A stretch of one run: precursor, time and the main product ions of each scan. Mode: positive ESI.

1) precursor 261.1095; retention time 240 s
261.1119 100
99.0645 13
239.0890 8
167.0631 7
243.1408 7
238.9401 7
171.1165 7
236.0961 6
233.1049 6

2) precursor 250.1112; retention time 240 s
182.0498 100
250.1138 91
194.0550 11
184.0551 9
240.9032 9
123.0418 8
163.1131 8
134.0446 7
129.9328 7
183.0408 6

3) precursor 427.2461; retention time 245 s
427.2463 100
117.0883 12
425.2195 8
99.0781 7
248.1457 7
233.1758 6
378.0453 6
181.1040 6
395.2129 6
407.0610 5

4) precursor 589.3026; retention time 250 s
589.3053 100
464.2213 64
346.1901 43
465.2241 40
466.2382 19
333.1810 18
347.1881 13
299.1364 11
406.2101 10
421.2347 10

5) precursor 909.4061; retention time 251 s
455.2068 100
456.2109 36
413.1939 12
457.2116 8
247.0991 5
437.1968 4

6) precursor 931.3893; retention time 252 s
477.1841 100
495.1964 34
478.1930 31
456.2097 29
479.1899 17
496.2024 17
455.2126 12
251.1400 9
365.1788 9
475.2440 9

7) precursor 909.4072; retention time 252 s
455.2065 100
456.2048 21
245.1210 13
413.2001 12
185.0967 9
245.1536 9
248.0981 8
415.1969 8
247.1014 7
494.2035 7

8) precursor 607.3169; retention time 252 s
291.1670 100
166.0839 86
607.3136 51
587.2833 31
480.2157 27
273.1592 17
462.2080 13
299.1399 13
605.3011 12
167.0883 12

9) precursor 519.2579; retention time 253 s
519.2548 100
477.1866 10
297.0919 7
204.1370 7
337.0989 7
422.1351 7
191.1025 7
387.2552 6
217.1564 6
481.2775 6

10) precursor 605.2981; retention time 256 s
301.1583 100
299.1400 35
481.2174 30
480.2133 24
302.1629 24
587.2899 20
300.1398 18
180.1021 17
605.2919 15
462.2125 14

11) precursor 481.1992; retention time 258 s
481.1989 100
299.1328 15
165.0556 14
478.3261 13
479.2215 11
479.3147 11
446.0859 10
215.1595 10
398.3759 10
267.1089 9

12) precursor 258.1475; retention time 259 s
258.1493 100
159.0684 26
212.1160 15
240.1384 14
160.0743 14
172.0731 10
185.9334 10
116.0705 8
240.2249 8
95.0875 7

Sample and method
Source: Homo sapiens
MS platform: maXis
Preparation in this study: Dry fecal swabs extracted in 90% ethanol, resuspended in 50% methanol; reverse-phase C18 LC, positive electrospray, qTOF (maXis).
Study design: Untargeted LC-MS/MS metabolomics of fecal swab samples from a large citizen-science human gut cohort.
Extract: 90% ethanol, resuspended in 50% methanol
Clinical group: healthy
Material: feces
Project: AmericanGut3K dataset
MassIVE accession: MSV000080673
